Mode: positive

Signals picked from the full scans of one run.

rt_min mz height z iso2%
13.38 746.615 1.2e1 - -
13.38 183.976 1.1e1 - -
13.38 101.413 4.1e0 - -
13.40 119.964 1.1e1 - -
13.40 137.973 1.1e1 - -
13.40 153.966 6.1e0 - -
13.40 298.107 6.1e0 - -
13.40 391.838 6.1e0 - -
13.42 224.003 1.5e1 - -
13.42 283.277 8.9e0 - -
13.45 135.982 1.6e1 - -
13.45 156.997 9.1e0 - -
13.45 528.437 4.1e0 - -
13.48 114.975 8.1e0 - -
13.50 111.527 2.6e1 - -
13.50 391.302 1.1e1 - -
13.50 313.921 1.0e1 - -
13.50 185.940 7.1e0 - -
13.50 102.969 4.1e0 - -
13.52 142.999 2.3e1 - -
13.52 282.293 2.1e1 - -
13.54 119.963 9.1e0 - -
13.54 328.299 8.1e0 - -
13.54 102.020 6.1e0 - -
13.54 106.913 5.6e0 - -
13.55 172.996 9.1e0 - -
13.55 153.133 7.1e0 - -
13.55 255.251 7.1e0 - -
13.57 102.516 1.5e1 - -
13.57 113.023 1.5e1 - -
13.57 161.979 5.1e0 - -
13.57 111.975 4.1e0 - -
13.59 482.430 9.1e0 - -
13.60 746.601 2.3e1 - -
13.60 181.939 6.1e0 - -
13.62 188.993 6.1e0 - -
13.65 116.974 9.5e0 - -
13.65 183.935 6.1e0 - -
13.67 221.104 4.1e0 - -
13.69 703.594 1.5e1 - -
